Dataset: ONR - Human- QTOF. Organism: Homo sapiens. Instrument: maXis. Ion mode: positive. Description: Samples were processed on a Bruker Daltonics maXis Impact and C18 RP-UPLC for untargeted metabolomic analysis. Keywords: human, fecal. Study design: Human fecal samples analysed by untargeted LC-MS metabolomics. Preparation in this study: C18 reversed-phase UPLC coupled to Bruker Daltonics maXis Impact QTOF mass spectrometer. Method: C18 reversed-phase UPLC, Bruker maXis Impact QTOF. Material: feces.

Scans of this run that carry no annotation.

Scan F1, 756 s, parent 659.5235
- large, 50-100%: 347.220
- medium, 10-50%: 348.224	659.522
- small, 0-10%: 305.172	319.188	345.206	345.240	349.227	590.555	657.511

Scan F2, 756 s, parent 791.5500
- large, 50-100%: 791.549
- small, 0-10%: 123.043	181.083	283.264	284.266	377.225	385.233	418.256	419.253	449.291	461.290	467.283	483.277	485.294	720.610	721.621	722.615	787.607	788.458	788.608	789.582	789.616

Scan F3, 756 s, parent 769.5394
- large, 50-100%: 769.537
- small, 0-10%: 283.265	284.268	319.188	399.214	401.230	417.227	419.221	427.244	429.259	430.268	431.234	431.278	433.259	445.256	457.296	513.357	515.326	516.357	703.539	766.595	767.594

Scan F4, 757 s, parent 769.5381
- large, 50-100%: 769.537
- small, 0-10%: 123.042	237.110	263.160	283.264	284.267	401.229	402.235	417.235	427.254	429.264	430.266	431.281	433.263	434.260	459.318	471.305	513.343	515.340	703.543	766.582	767.592

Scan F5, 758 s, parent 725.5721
- large, 50-100%: 385.236	725.573
- medium, 10-50%: 383.219	386.239	389.230	401.229	415.278	685.436	686.439	723.554
- small, 0-10%: 387.215	387.249	399.217	403.249	411.250	413.273	417.266	431.276	590.551	687.441	722.539	722.610

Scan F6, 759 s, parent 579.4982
- large, 50-100%: 579.496
- small, 0-10%: 123.041	163.073	181.083	193.082	195.104	197.080	217.103	223.094	235.131	243.137	250.255	264.270	278.287	319.194	329.163	349.201	351.179	576.413	577.336	577.401	577.480

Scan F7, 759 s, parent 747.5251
- large, 50-100%: 747.525
- medium, 10-50%: 744.584	745.573
- small, 0-10%: 195.098	197.078	283.265	284.270	377.230	391.247	392.248	401.236	402.234	403.240	404.248	405.234	431.274	432.279	433.260	435.282	703.525	704.538	743.582

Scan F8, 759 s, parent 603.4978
- large, 50-100%: 263.163
- medium, 10-50%: 264.166	603.496
- small, 0-10%: 217.120	265.169	291.193	600.476	601.482

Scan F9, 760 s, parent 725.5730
- large, 50-100%: 385.237	725.579
- medium, 10-50%: 386.237	387.215	389.230	403.243	415.286	685.442	723.559
- small, 0-10%: 181.086	383.222	401.229	404.249	411.247	413.271	415.255	416.284	429.268	431.276	445.292	471.311	686.449

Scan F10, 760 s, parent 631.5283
- large, 50-100%: 291.194
- medium, 10-50%: 289.179	292.198	319.187	331.226	629.512	631.522
- small, 0-10%: 250.251	261.145	263.159	287.161	293.202	303.197	317.211	325.160	332.229	571.506	628.506

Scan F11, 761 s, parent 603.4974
- large, 50-100%: 263.162
- medium, 10-50%: 264.166	603.496

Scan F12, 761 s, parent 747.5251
- large, 50-100%: 747.525
- small, 0-10%: 283.266	284.272	335.189	377.230	391.247	402.232	403.248	404.250	405.253	431.275	432.283	433.254	451.281	461.306	703.526	743.572	744.494	744.580	745.375	745.448	745.580

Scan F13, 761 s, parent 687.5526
- large, 50-100%: 361.236	685.537	687.553
- medium, 10-50%: 317.174	345.206	347.222	362.237	373.237	375.254	376.255	617.514	685.442
- small, 0-10%: 123.040	333.207	346.210	348.228	349.202	403.247	618.524	619.509	684.526	684.558

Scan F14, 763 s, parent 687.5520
- large, 50-100%: 685.538	687.551
- medium, 10-50%: 317.173	345.207	347.220	361.236	362.241	373.235	375.250	617.514	684.549	685.438
- small, 0-10%: 217.119	318.177	319.189	346.206	348.228	376.255	403.247	415.284	618.519	619.519

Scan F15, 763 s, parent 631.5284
- large, 50-100%: 291.194
- medium, 10-50%: 233.076	292.198	319.190	331.224	629.512	631.524
- small, 0-10%: 123.042	181.085	261.148	263.161	289.178	293.208	303.193	304.198	317.204	345.238	628.571

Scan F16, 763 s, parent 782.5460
- large, 50-100%: 782.547
- medium, 10-50%: 469.294
- small, 0-10%: 253.103	309.281	417.221	443.280	445.258	459.274	467.282	470.304	473.291	495.307	496.348	499.337	747.521	748.022	748.529	779.522	779.606	780.586

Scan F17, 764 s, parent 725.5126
- large, 50-100%: 725.512
- medium, 10-50%: 385.235
- small, 0-10%: 283.266	284.267	383.223	386.242	387.239	389.233	401.235	403.246	411.251	413.271	415.279	417.263	431.273	557.448	567.470	685.437	686.441	687.445	722.535	723.561

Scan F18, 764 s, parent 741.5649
- large, 50-100%: 401.230	741.565
- medium, 10-50%: 399.217	402.236	403.246	738.518	739.550
- small, 0-10%: 284.271	400.218	404.251	405.237	427.244	427.282	429.264	430.257	431.278	432.280	457.295	739.020

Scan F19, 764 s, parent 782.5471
- large, 50-100%: 782.547
- small, 0-10%: 181.085	197.078	309.281	417.228	427.280	441.269	443.246	445.258	446.264	467.272	469.293	470.307	473.283	475.301	497.325	499.330	747.538	748.023	779.575	780.597

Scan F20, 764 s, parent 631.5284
- large, 50-100%: 291.195	631.524
- medium, 10-50%: 233.077	292.197	319.185	629.510
- small, 0-10%: 123.043	181.086	217.103	234.083	250.252	263.163	265.107	277.174	289.180	303.192	304.198	331.224	345.248	628.496	628.572	629.422

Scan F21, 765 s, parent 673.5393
- large, 50-100%: 345.241	671.553	673.535
- medium, 10-50%: 346.240	347.221	361.236	362.239	387.258	389.266	631.469	670.544
- small, 0-10%: 233.080	263.164	301.176	317.177	329.213	330.216	331.193	333.205	373.235	390.269	632.476

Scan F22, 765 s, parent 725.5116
- large, 50-100%: 725.512
- medium, 10-50%: 385.236
- small, 0-10%: 283.265	284.266	361.195	383.221	384.218	386.238	387.219	389.231	401.231	403.248	411.249	413.267	415.283	417.270	431.282	567.471	685.437	686.441	722.543	723.555

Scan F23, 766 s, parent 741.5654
- large, 50-100%: 401.231	403.246	738.519	739.021	739.544	741.565
- medium, 10-50%: 399.217	400.219	402.233	404.249	429.264	431.279
- small, 0-10%: 283.263	377.231	427.251	427.286	428.282	430.265	432.277	457.299	459.307	740.025

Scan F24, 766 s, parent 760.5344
- large, 50-100%: 760.531
- medium, 10-50%: 757.584	758.590
- small, 0-10%: 309.281	377.219	401.232	402.233	403.242	417.227	417.258	418.270	431.279	433.296	445.260	447.275	448.287	453.314	505.369	725.521	726.015	756.588	757.400

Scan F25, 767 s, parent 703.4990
- large, 50-100%: 703.499
- medium, 10-50%: 361.236	701.568
- small, 0-10%: 283.267	317.175	318.173	347.219	359.223	360.226	362.240	363.242	389.266	403.248	415.281	416.283	417.261	431.282	632.476	700.559	701.344	701.415	701.482

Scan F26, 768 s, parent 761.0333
- large, 50-100%: 761.032
- medium, 10-50%: 757.581	758.576
- small, 0-10%: 181.088	209.080	223.100	309.282	401.233	417.224	417.265	419.246	431.280	432.278	433.290	445.260	446.259	447.276	453.300	505.370	725.512	726.019	726.518

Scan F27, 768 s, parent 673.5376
- large, 50-100%: 345.241	671.554	673.536
- medium, 10-50%: 233.076	346.245	347.222	361.236	365.212	389.268	631.469	632.473
- small, 0-10%: 181.083	305.171	319.192	329.212	331.226	333.209	346.209	348.225	359.219	387.255	670.549

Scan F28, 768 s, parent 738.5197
- large, 50-100%: 738.520
- medium, 10-50%: 399.212	401.233	403.244
- small, 0-10%: 309.276	353.242	383.223	385.239	389.236	400.219	402.235	411.243	427.245	427.292	429.260	430.269	431.279	457.317	583.466	703.499	703.996	735.569

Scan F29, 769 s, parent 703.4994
- large, 50-100%: 703.499
- medium, 10-50%: 361.235	701.567
- small, 0-10%: 283.265	284.267	318.171	359.219	360.223	362.203	362.240	363.215	403.244	415.282	416.285	417.262	699.550	700.557

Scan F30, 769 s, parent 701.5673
- large, 50-100%: 361.236	699.553	701.565
- medium, 10-50%: 317.174	359.220	360.224	362.240	415.283
- small, 0-10%: 233.080	283.265	318.172	333.205	347.228	363.219	363.239	373.235	387.254	416.286	417.263	631.468	632.467	698.540
